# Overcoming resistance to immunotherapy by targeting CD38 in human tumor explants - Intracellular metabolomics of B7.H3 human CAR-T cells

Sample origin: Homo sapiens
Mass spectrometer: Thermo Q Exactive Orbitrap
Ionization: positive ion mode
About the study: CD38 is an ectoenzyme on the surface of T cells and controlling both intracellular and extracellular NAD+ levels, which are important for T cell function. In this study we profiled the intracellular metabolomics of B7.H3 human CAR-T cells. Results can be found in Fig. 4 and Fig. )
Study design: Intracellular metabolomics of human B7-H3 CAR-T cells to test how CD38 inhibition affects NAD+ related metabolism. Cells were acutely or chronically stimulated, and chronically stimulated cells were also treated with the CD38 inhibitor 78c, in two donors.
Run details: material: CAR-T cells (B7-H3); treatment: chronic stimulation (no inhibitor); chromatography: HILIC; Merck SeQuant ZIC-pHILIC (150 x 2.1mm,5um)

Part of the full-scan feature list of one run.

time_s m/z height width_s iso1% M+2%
847 207.109 5.7e5 16 - -
847 70.065 4.7e5 5 - -
847 253.096 3.9e5 22 - -
848 130.159 2.1e6 12 - -
848 175.127 1.4e6 20 - -
848 175.126 1.1e6 22 - -
848 219.083 5.0e5 16 - -
848 127.098 4.9e5 18 - -
848 157.109 4.1e5 16 - -
848 715.061 3.8e5 13 - -
848 779.792 3.6e5 5 - -
848 175.134 2.8e5 16 - -
848 177.119 2.4e5 18 - -
849 175.132 3.2e5 26 - -
850 75.076 2.6e5 12 - -
852 70.065 4.0e5 9 - -
853 74.097 5.0e5 431 - -
853 120.095 4.9e5 37 - -
853 185.194 2.5e5 23 - -
856 100.087 2.0e6 34 - -
856 112.087 8.6e5 43 - -
856 710.221 4.2e5 5 - -
858 400.888 2.9e5 253 - -
859 382.877 2.4e5 218 - -
871 189.135 1.2e6 19 9 -
871 322.910 3.9e5 254 - -
872 229.130 3.8e5 33 - -
873 202.119 1.2e6 32 11 -
877 156.077 6.0e5 95 - -
884 235.093 1.5e6 26 10 -
888 204.098 2.4e5 27 - -
896 129.066 6.4e5 37 - -
899 114.092 2.2e6 195 - -
899 89.071 2.2e6 44 3 -
899 147.077 1.3e6 32 - -
899 221.113 6.6e5 37 - -
905 166.071 6.8e5 112 - -
906 203.103 5.6e5 37 11 -
910 120.066 4.5e5 124 - -
924 257.933 9.3e5 20 - -
924 262.888 4.8e5 22 - -
924 284.870 2.9e5 20 - -
930 236.124 4.6e5 30 - -
942 261.121 4.9e5 181 - -
945 88.076 1.2e6 406 - -
947 128.107 4.4e5 462 - -
957 153.114 4.0e5 80 - -
965 173.117 2.4e5 160 - -
987 176.103 1.7e6 18 8 -
1013 164.103 7.2e5 35 8 -
1014 304.900 2.6e5 263 - -
1016 200.201 8.0e5 319 - -
1016 202.180 5.2e5 526 - -
1024 75.055 4.2e5 29 - -
1025 198.001 2.6e5 179 - -
1037 197.017 2.9e5 179 - -
1038 105.066 4.9e5 25 - -
1038 374.904 4.6e5 53 17 -
1038 165.077 2.5e5 20 - -
1039 351.938 2.9e5 191 - -
1039 243.064 2.6e5 20 - -
1040 165.080 4.5e5 10 - -
1040 244.933 2.8e5 53 - -
1043 143.040 9.8e5 60 - -
1043 165.093 4.0e5 22 - -
1044 165.097 2.8e5 19 - -
1045 144.928 8.9e5 29 - -
1045 266.915 2.6e5 30 - -
1045 344.892 2.3e5 53 - -
1046 148.061 1.0e6 38 - -
1046 296.926 2.9e5 32 - -
1046 146.154 2.8e5 67 - -
1049 135.077 9.2e5 24 - -
1049 147.077 3.9e5 24 - -
1049 119.040 2.7e5 59 - -
1053 269.061 8.1e5 22 - -
1053 165.081 7.4e5 15 - -
1053 166.085 7.0e5 24 - -
1053 129.139 3.7e5 45 - -
1053 250.178 3.1e5 20 - -
1055 194.115 1.1e6 13 11 -
1055 191.084 4.8e5 18 - -
1059 180.964 6.1e5 21 - -
1060 484.896 2.6e5 15 - -
1062 128.943 5.4e5 15 - -
1062 250.892 3.4e5 15 - -
1062 166.975 2.7e5 11 - -
1062 356.856 2.5e5 7 - -
1064 128.945 1.0e6 15 - -
1064 128.964 7.0e5 18 - -
1064 320.904 6.0e5 25 - -
1064 359.896 4.4e5 23 - -
1064 638.797 3.8e5 24 - -
1064 254.933 2.3e5 11 - -
1065 212.033 9.2e5 31 - -
1065 667.792 5.5e5 8 - -
1065 497.856 4.2e5 19 - -
1065 550.870 3.5e5 19 - -
1065 824.765 2.5e5 7 - -
1066 802.785 8.6e5 7 - -
1066 128.938 8.2e5 10 - -
1066 297.922 5.7e5 21 - -
1066 583.811 5.4e5 17 - -
1066 793.766 4.8e5 10 - -
1066 168.954 4.2e5 23 - -
1066 75.201 2.7e5 19 - -
1067 571.850 8.2e5 21 - -
1067 531.833 7.5e5 17 - -
1067 886.765 7.3e5 10 - -
1067 292.921 6.7e5 22 - -
1067 907.779 6.2e5 17 - -
1067 758.820 6.2e5 22 - -
1067 234.934 5.9e5 25 - -
1067 550.838 5.9e5 19 - -
1067 740.784 5.5e5 13 - -
1067 751.773 5.3e5 17 - -
1067 340.899 4.0e5 13 - -
1067 761.795 3.8e5 21 - -
1068 128.947 1.7e6 13 - -
1068 274.895 1.3e6 28 - -
1068 274.936 1.3e6 25 - -
1068 612.838 8.2e5 16 - -
1068 404.887 8.1e5 22 - -
1068 209.973 6.3e5 13 - -
1068 106.972 5.9e5 28 - -
1068 926.785 4.2e5 17 - -
1068 248.931 4.1e5 23 - -
1068 823.295 3.1e5 19 - -
1068 697.321 2.9e5 11 - -
1068 854.294 2.9e5 19 - -
1068 929.761 2.8e5 14 - -
1070 105.042 1.4e6 18 - -
1070 128.961 1.2e6 26 - -
1070 718.802 7.5e5 19 - -
1070 594.805 6.9e5 17 - -
1070 948.765 6.5e5 17 - -
1070 674.837 6.2e5 14 - -
1070 645.811 5.1e5 18 - -
1070 504.850 4.4e5 25 - -
1070 510.851 4.1e5 19 - -
1070 739.313 3.9e5 16 - -
1070 234.823 3.5e5 21 - -
1070 660.778 3.4e5 19 - -
1070 360.897 3.4e5 11 - -
1070 765.741 2.9e5 15 - -
1070 82.090 2.5e5 19 - -
1070 477.846 2.5e5 19 - -
1071 968.777 1.9e6 18 - -
1071 844.775 1.8e6 19 - -
1071 778.830 1.6e6 18 - -
1071 128.915 1.5e6 18 - -
1071 853.794 1.3e6 15 - -
1071 581.838 1.2e6 10 - -
1071 749.802 1.1e6 16 - -
1071 727.821 9.9e5 18 - -
1071 954.685 9.2e5 18 - -
1071 487.868 8.5e5 17 - -
1071 950.739 7.9e5 17 - -
1071 623.829 6.7e5 22 - -
1071 102.974 6.1e5 22 - -
1071 848.719 5.0e5 17 - -
1071 888.739 4.9e5 14 51 -
1071 678.770 4.7e5 17 - -
1071 532.834 4.3e5 16 - -
1071 885.797 4.1e5 19 - -
1071 817.721 3.8e5 23 - -
1071 253.932 3.7e5 19 - -
1071 357.909 3.3e5 14 - -
1071 559.856 3.2e5 13 - -
1071 781.304 3.1e5 16 82 -
1071 84.964 3.1e5 28 - -
1071 812.304 3.1e5 9 - -
1071 73.196 2.7e5 19 - -
1071 73.195 2.4e5 18 - -
1072 694.848 2.3e6 22 11 -
1072 742.757 2.0e6 19 - -
1072 826.740 1.6e6 18 - -
1072 464.859 1.3e6 21 - -
1072 875.776 1.0e6 9 - -
1072 707.811 1.0e6 17 - -
1072 932.704 8.9e5 15 - -
1072 696.820 8.6e5 19 - -
1072 169.980 8.2e5 26 - -
1072 561.829 8.1e5 9 - -
1072 910.721 6.5e5 15 - -
1072 539.847 6.2e5 14 - -
1072 526.832 6.1e5 13 - -
1072 870.702 5.9e5 19 - -
1072 866.727 5.7e5 22 - -
1072 603.820 4.9e5 18 - -
1072 897.757 4.9e5 19 - -
1072 317.916 4.9e5 22 - -
1072 601.847 4.8e5 16 - -
1072 762.765 3.8e5 17 - -
1072 815.748 3.5e5 14 - -
1072 298.922 3.4e5 10 - -
1072 792.295 3.3e5 9 - -
1072 435.855 3.2e5 21 - -
1072 75.200 2.7e5 21 - -
1072 70.754 2.7e5 21 - -
1072 72.757 2.6e5 19 - -
1072 70.753 2.4e5 21 - -
1073 698.766 2.2e6 21 - -
1073 928.759 2.0e6 17 - -
1073 242.284 1.3e6 26 - -
1073 864.785 1.3e6 13 - -
1073 769.812 1.2e6 18 - -
1073 811.803 1.2e6 17 - -
1073 791.794 1.1e6 17 - -
1073 917.766 9.2e5 14 - -
1073 665.821 8.5e5 16 - -
1073 813.775 8.5e5 14 - -
1073 729.793 8.2e5 13 - -
1073 625.787 7.7e5 11 - -
1073 170.950 7.6e5 21 - -
1073 605.793 7.5e5 16 - -
1073 634.820 7.4e5 16 - -
1073 990.758 7.3e5 23 - -
1073 687.802 7.3e5 11 - -
1073 499.829 6.6e5 18 - -
1073 709.784 6.5e5 6 - -
1073 739.814 6.4e5 17 42 -
1073 541.820 6.3e5 24 - -
1073 771.784 5.0e5 22 - -
1073 731.753 4.5e5 16 - -
1073 519.838 4.4e5 19 - -
1073 959.757 3.8e5 17 - -
1073 292.876 3.4e5 24 - -
1073 594.833 3.0e5 19 - -
1073 72.758 2.8e5 21 - -
1073 686.330 2.6e5 13 - -
1073 81.045 2.3e5 49 - -
1074 780.803 1.2e6 18 21 -
1074 862.811 1.1e6 10 - -
1074 866.760 1.0e6 15 - -
1074 169.950 9.9e5 28 - -
1074 946.793 8.4e5 17 - -
1074 685.829 8.1e5 19 - -
1074 488.869 6.6e5 16 - -
1074 572.852 6.3e5 17 - -
1074 643.838 6.2e5 19 - -
1074 842.802 5.5e5 13 - -
1074 656.802 5.5e5 18 - -
1074 442.901 5.1e5 17 - -
1074 718.833 4.4e5 19 - -
1074 634.851 4.4e5 21 - -
1074 783.778 4.2e5 19 46 -
1074 784.737 4.2e5 15 - -
1074 442.875 4.0e5 21 - -
1074 572.806 3.9e5 17 - -
1074 837.723 3.6e5 11 - -
1074 142.967 3.2e5 25 - -
1074 969.777 3.0e5 17 - -
1074 70.316 2.8e5 15 - -
1074 835.758 2.8e5 10 - -
1075 128.993 1.6e6 24 - -
1075 833.785 9.4e5 21 - -
1075 895.785 9.3e5 16 - -
1075 340.865 6.3e5 22 - -
1075 937.776 5.5e5 21 - -
1075 466.843 4.3e5 23 - -
1075 824.766 3.8e5 7 - -
1075 235.012 3.7e5 24 - -
1075 381.904 3.7e5 22 - -
1075 824.800 3.0e5 17 - -
1075 315.906 2.9e5 25 - -
1075 528.856 2.7e5 16 - -
1075 77.643 2.5e5 17 - -
1075 382.905 2.3e5 21 - -
1076 128.991 1.3e6 18 - -
1076 128.970 1.0e6 22 - -
1076 659.778 6.3e5 19 - -
1076 593.832 5.8e5 21 - -
1076 711.757 4.5e5 23 - -
1076 805.761 3.9e5 17 - -
1076 402.868 3.3e5 13 - -
1076 166.975 2.9e5 11 - -
1076 822.742 2.3e5 21 - -
1078 128.937 8.1e5 24 - -
1078 717.833 5.9e5 18 - -
1078 855.765 4.9e5 21 - -
1078 104.008 4.4e5 9 - -
1079 582.340 2.5e5 8 - -
1080 186.957 4.0e5 23 - -
1080 616.815 3.3e5 23 - -
1083 128.914 1.1e6 30 - -
1083 128.963 7.0e5 28 - -
1083 128.994 5.5e5 7 - -
1084 128.971 5.8e5 16 - -
1084 140.972 5.5e5 24 - -
1084 128.939 3.9e5 7 - -
1086 234.077 1.9e6 56 - -
1086 286.928 3.4e5 38 - -
1088 124.087 2.3e6 5 - -
1088 83.060 1.8e6 42 - -
1088 74.097 5.4e5 32 - -
1090 160.901 1.1e6 3 - -
1090 546.804 2.6e5 13 - -
1090 586.822 2.6e5 14 - -
1091 396.849 1.8e6 10 5 8
1091 418.857 6.8e5 10 - -
1091 568.785 5.8e5 10 - -
1091 502.839 3.5e5 10 - -
1091 480.857 3.4e5 10 - -
1091 608.777 2.9e5 13 - -
1091 542.858 2.8e5 13 - -
1091 648.821 2.4e5 12 - -
1091 608.803 2.3e5 10 - -
1093 462.821 1.1e6 10 - -
1093 502.813 6.5e5 10 - -
1093 224.913 6.3e5 12 - -
1093 268.902 6.0e5 12 - -
1093 440.839 4.4e5 14 - -
1093 524.821 3.2e5 10 - -
1093 228.910 2.4e5 12 - -
1093 330.877 2.4e5 14 - -
1094 334.874 9.1e5 13 - -
1094 312.892 3.6e5 14 - -
1094 186.918 2.7e5 13 - -
1094 163.072 2.3e5 45 - -
1094 692.785 2.3e5 12 - -
1095 130.159 2.2e6 121 - -
1095 350.848 3.4e5 19 - -
1095 144.138 2.8e5 124 - -
1096 202.217 1.5e6 546 - -
1096 518.787 3.2e5 13 - -
1096 584.759 3.1e5 9 - -
1096 80.954 2.3e5 15 - -
1097 306.858 1.8e6 21 - -
1097 372.830 1.1e6 24 4 13
1097 200.894 1.1e6 17 - -
1097 412.823 9.7e5 18 - -
1097 478.795 6.6e5 14 - -
1097 456.813 2.8e5 12 - -
1097 434.831 2.7e5 19 - -
1101 94.930 1.4e6 14 - -
1101 428.797 4.6e5 19 - -
1101 308.856 2.4e5 21 - -
1102 494.769 3.9e5 19 - -
1102 277.095 2.5e5 21 - -
1102 216.868 2.5e5 15 - -
1102 243.981 2.3e5 15 - -
1103 176.875 1.6e6 14 - -
1103 282.840 9.1e5 18 - -
1103 322.832 7.2e5 17 - -
1103 388.804 5.2e5 19 - -
1103 210.089 4.1e5 24 - -
1103 178.874 3.3e5 14 - -
1103 510.743 2.7e5 13 - -
1104 132.102 2.2e6 12 - -
1106 136.062 3.3e5 122 - -
1107 125.071 2.4e5 111 - -
1107 119.090 2.4e5 116 - -
1108 202.180 4.5e5 117 - -
1114 144.982 3.9e5 118 - -
1116 124.087 1.8e6 5 6 -
1116 98.071 4.1e5 5 - -
1119 142.123 2.3e5 124 - -
1122 380.875 4.1e5 32 - -
1122 446.847 2.3e5 32 - -
1125 274.910 1.4e6 39 - -
1130 340.882 6.3e5 36 - -
1132 234.918 1.7e6 44 3 -
1132 228.196 4.7e5 110 - -
1135 146.165 2.3e6 119 - -
1135 114.092 1.1e6 49 - -
1135 194.115 3.9e5 47 - -
1136 172.133 2.3e6 107 - -
1137 152.047 5.6e5 110 - -
1147 186.944 2.5e5 69 - -
1152 109.101 3.5e5 107 - -
1152 173.137 2.3e5 107 - -
1154 343.646 2.9e5 35 23 -
1162 343.145 1.0e6 35 5 -
1162 123.040 8.8e5 91 14 15
1162 164.067 4.4e5 84 10 -
1162 139.018 2.5e5 56 - -
1165 175.119 2.4e5 84 - -
1177 168.139 4.3e5 113 - -
1181 165.087 1.9e6 21 - -
1193 119.040 4.8e5 73 - -
1193 296.926 4.6e5 73 - -
1193 187.144 2.6e5 84 - -
1194 143.040 1.7e6 73 - -
1194 239.139 1.5e6 84 13 -
1194 374.904 7.7e5 58 - -
1194 194.085 6.8e5 73 - -
1194 197.017 5.2e5 72 - -
1194 351.938 5.2e5 40 - -
1194 190.108 4.9e5 73 - -
1194 149.024 4.8e5 111 - -
1194 198.001 4.0e5 72 - -
1194 297.960 3.2e5 59 - -
1194 375.938 2.9e5 40 24 -
1194 274.994 2.7e5 52 - -
1194 155.107 2.6e5 111 10 -
1194 170.118 2.5e5 84 - -
1195 114.092 1.7e6 63 9 -
1195 128.107 3.7e5 107 9 -
1195 261.121 3.7e5 72 16 -
1195 146.154 3.2e5 116 - -
1195 194.118 3.2e5 70 22 -
1196 104.071 1.1e6 53 5 -
